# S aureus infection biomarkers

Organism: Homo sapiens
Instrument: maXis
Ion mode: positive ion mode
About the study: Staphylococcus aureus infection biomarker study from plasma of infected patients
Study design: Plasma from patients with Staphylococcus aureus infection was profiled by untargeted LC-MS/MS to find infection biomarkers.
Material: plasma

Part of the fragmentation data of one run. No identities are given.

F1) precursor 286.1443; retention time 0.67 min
286.1457 100
185.0619 70
227.0839 16
199.0757 16
157.0715 14
229.0867 13
211.0793 9
181.0638 9
153.0744 6
154.0819 6
131.0533 6
186.0654 6
243.0551 4
187.0758 4
243.1056 4

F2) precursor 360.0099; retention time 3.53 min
251.0795 100
277.0970 86
233.0670 75
181.0417 58
207.0544 58
189.0465 55
321.1169 53
247.1121 46
145.0163 44
267.1652 36
208.0507 30
218.0996 29
152.0584 26
240.1196 26
196.0860 25
89.0630 22
139.0593 20
225.1614 20
163.0261 20
221.0935 20
312.8723 20
97.0277 18
252.1493 18
110.0745 18
262.1368 17

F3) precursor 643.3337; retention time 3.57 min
643.3290 100
368.1140 4
625.3164 4
602.0156 3
268.1474 3
484.9279 3
454.9766 3

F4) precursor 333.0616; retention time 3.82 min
241.0976 100
226.0740 48
213.1027 30
255.1144 27
240.0897 24
283.1071 24
229.0951 21
242.1022 20
212.0952 13
227.1174 10
199.1225 9
198.0763 9
225.0630 8
227.0785 8
256.1153 7
197.0794 6
237.0986 5
199.0849 5
209.1123 5
230.1006 5
284.1081 4

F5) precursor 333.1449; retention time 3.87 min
255.1121 100
241.0974 76
227.1181 37
174.0919 28
162.0891 26
256.1181 25
240.0914 24
283.1082 22
212.1005 21
243.1092 20
226.0838 19
203.1195 18
136.0746 15
213.1015 15
190.0879 13
331.2027 13
214.1017 12
246.1144 11
285.1183 10
239.0828 10
148.0757 10
198.0784 10
242.1027 10
199.0848 10
186.1035 9
173.0842 9
191.1138 9
189.1037 9

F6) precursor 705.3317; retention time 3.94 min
465.1948 100
483.2054 60
297.1007 37
466.1974 26
484.2085 17
279.0904 10
447.1821 7
298.1046 5
261.0794 5
467.2013 5

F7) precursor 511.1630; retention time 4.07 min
293.0692 100
275.0589 26
193.0531 13
294.0705 13
311.0809 12
211.0620 7
276.0641 5

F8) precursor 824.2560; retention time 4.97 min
207.1130 100
120.0792 44
235.1065 38
159.0918 22
129.1007 15
136.0744 13
110.0677 12
162.0890 9
310.1747 9
208.1191 7
201.0865 7
240.1314 7
201.1215 7
130.0632 7
102.0539 7
187.0691 7
364.1654 6
103.0571 6
173.1280 6
199.1047 6
382.1798 6
226.1178 6
227.0678 5
115.0832 5
132.0794 5
216.0952 5
244.0922 5
165.0530 4

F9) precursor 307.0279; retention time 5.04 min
212.0370 100
226.0572 33
191.0839 24
214.0387 18
247.0095 16
213.0420 11
120.0814 9
98.9685 9
263.0289 8
121.0700 6
219.0797 6
227.0549 6
177.1641 6
184.9772 5
158.9723 5
110.9735 5
180.0980 5
192.0861 5
194.9559 5
248.0139 5

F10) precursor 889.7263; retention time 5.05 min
207.1133 100
235.1064 36
120.0785 34
208.1179 19
129.1008 18
136.0757 10
162.0870 10
159.0915 10
244.0952 10
159.0761 9
110.0715 9
382.1755 8
227.0627 8
310.1825 7
236.1066 6
244.1317 6
364.1781 6
777.4029 6
187.0679 6
144.0839 6
201.1053 6
86.1013 6
93.0429 5
315.1197 5
163.0971 5
167.0984 5
121.0829 4
469.2020 4

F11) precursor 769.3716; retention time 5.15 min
207.1112 100
120.0774 68
159.0911 40
235.1078 37
129.0977 32
208.1149 14
182.0833 13
244.0943 11
84.0789 11
110.0689 11
187.0698 11
162.0866 10
184.0756 10
227.0807 10
141.0620 10
136.0723 10
201.0828 10
272.1262 10
130.0617 9
144.0746 9
201.1225 9
217.0986 9
199.1091 9
240.1295 8
311.1976 8
210.0871 7
229.1228 7
258.1118 7

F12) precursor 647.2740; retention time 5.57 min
299.1378 100
300.1412 31
647.2748 21
441.1655 18
190.0890 10
443.1794 10
327.1329 9
301.1175 8
328.1368 7
285.1284 7
331.1295 7
442.1729 6
205.0931 6
286.1270 6
115.0385 6
255.1110 6
413.1678 5
271.1421 5
303.1284 4
329.1478 4

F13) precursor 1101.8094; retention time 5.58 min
416.2134 100
248.1236 62
136.0757 45
120.0793 44
147.0762 39
440.2140 22
129.1013 19
417.2158 19
216.0974 16
270.1398 16
233.1686 12
165.0981 11
130.0515 11
169.0940 11
288.1573 11
379.1494 10
283.1422 10
398.2112 10
703.3431 9
141.1043 9
219.1491 8
276.1368 8
230.1116 8
702.3503 8
987.3957 8
223.1083 7
684.3304 7
455.2283 7

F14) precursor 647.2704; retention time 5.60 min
299.1390 100
300.1440 20
327.1359 11
647.2768 11
301.1162 10
441.1679 10
205.0977 10
443.1812 8
190.0860 7
329.1498 7
255.1117 7
331.1282 5
413.1715 5
326.1259 5
271.1423 5
271.1025 4
286.1342 4

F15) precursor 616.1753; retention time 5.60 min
616.1779 100
557.1641 45
558.1674 17
614.1871 5
559.1663 4
555.1644 3
498.1461 2
557.0721 2

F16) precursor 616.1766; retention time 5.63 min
616.1733 100
557.1587 60
558.1603 24
614.1781 6
555.1589 5
498.1434 4
559.1728 3

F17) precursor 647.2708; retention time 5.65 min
313.1556 100
314.1587 26
255.1073 19
647.2661 19
299.1400 19
443.1846 14
315.1381 13
441.1591 11
190.0871 11
205.0971 10
341.1578 10
301.1489 10
413.1715 8
300.1448 8
340.1464 7
120.0823 6
226.1098 5
191.0860 5
443.1280 5
311.1345 5
162.0735 4
225.1051 4
198.0793 4
587.1551 4
196.1104 4
271.0978 4

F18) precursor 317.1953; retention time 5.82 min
141.0540 100
169.0488 54
95.0487 22
113.0589 12
125.0245 12
142.0588 10
123.0402 8
187.1441 5
109.0983 5
79.0562 5
125.0030 5
80.0551 4
170.0476 4
233.0705 4

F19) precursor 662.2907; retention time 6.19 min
313.1540 100
314.1582 24
255.1117 17
455.1790 16
341.1482 12
457.1939 11
315.1311 10
184.0740 9
300.1442 8
205.0975 8
190.0851 7
662.2915 7
283.1055 7
456.1823 7
329.1497 6
301.1560 6
299.1391 5
427.1868 5
340.1342 4
331.1260 4

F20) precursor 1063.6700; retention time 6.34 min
520.3382 100
544.3380 97
184.0725 42
545.3416 27
521.3417 26
1063.6703 26
104.1060 21
542.3205 6
502.3281 5
546.3439 5
526.3274 5
522.3448 4

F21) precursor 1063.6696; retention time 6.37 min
520.3383 100
544.3383 93
184.0728 53
104.1060 27
521.3416 26
545.3412 25
542.3196 21
1063.6710 13
483.2466 10
543.3240 7
502.3283 6
526.3278 4
546.3450 4
522.3423 4

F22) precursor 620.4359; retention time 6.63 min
540.0056 100
477.9897 41
558.0154 31
393.9680 27
455.9886 22
475.9952 20
413.9769 13
415.9736 12
541.0162 10
351.9601 10
289.9405 8
331.9494 8
457.9824 8
349.9624 7
353.9549 6
233.1921 5
247.9319 5
329.9554 5
184.0728 4
478.9841 4
373.9651 4

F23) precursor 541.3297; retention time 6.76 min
485.2625 100
104.1060 55
146.9810 31
184.0721 26
339.2886 25
504.3455 9
486.2603 5
475.2176 5
240.1014 5
504.2824 4
322.9663 4

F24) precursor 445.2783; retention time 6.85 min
195.0649 100
223.0596 52
151.0749 37
167.0707 36
169.0494 25
149.0575 21
241.0722 17
121.0651 17
169.0832 17
123.0786 16
197.0834 13
193.0490 12
141.0540 11
196.0661 11
213.0753 8
221.0426 8
179.0719 6
147.0434 6
224.0617 6
239.0537 5
177.0527 5
139.0756 4

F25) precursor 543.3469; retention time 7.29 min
487.2777 100
104.1072 37
184.0716 30
146.9819 22
299.0585 22
341.3047 14
300.0629 14
302.0591 10
301.0544 10
281.0557 7
488.2829 6
109.1017 5
125.0012 5
101.0592 5
282.0562 5
506.2901 4

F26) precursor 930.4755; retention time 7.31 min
299.0612 100
300.0607 27
301.0595 17
281.0506 14
133.0844 9
177.1126 8
323.0871 8
325.0763 8
282.0529 7
147.0464 6
339.1861 5
184.0714 5
225.0482 5
89.0601 4
117.0918 4

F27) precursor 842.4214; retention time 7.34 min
299.0617 100
184.0718 33
300.0611 28
301.0598 15
281.0518 13
177.1142 10
133.0869 8
325.0768 4
283.0383 4

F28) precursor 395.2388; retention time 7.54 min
395.2389 100
184.0726 22
236.2390 6
303.1775 6
393.2243 5
264.2691 5
285.1750 3
161.1305 2
267.1628 2
262.2566 2
227.1771 2
171.0537 2
181.0090 2
107.0862 2
317.1863 2
263.2557 2
187.1508 1
145.0961 1

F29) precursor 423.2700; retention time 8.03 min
423.2711 100
184.0717 39
367.1868 12
124.9982 11
159.0081 11
189.0073 7
186.0813 7
189.0996 6
96.0904 6
209.0156 6
157.0146 6
163.0116 5
175.1432 5
240.1096 5
345.2077 5
171.0214 5
236.2290 5
185.0112 5
216.9836 5
133.1006 5
267.0880 5
272.9946 5
187.0014 5
343.1900 5
364.2207 5
271.0931 5
86.0939 5
361.3040 5

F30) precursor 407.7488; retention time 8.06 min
184.0728 100
264.2669 26
163.0153 22
124.9978 17
265.2731 13
189.0079 11
262.2491 9
181.0243 8
185.0770 7
86.0968 6
201.0070 6
263.2527 6
174.9899 5
334.1730 5
142.9838 5
191.0008 5
194.9972 5
172.9902 5
166.0611 5
140.9821 5
197.0503 4
151.0084 4
154.9959 4
239.0525 4
193.0589 4
335.1668 4
167.0064 4
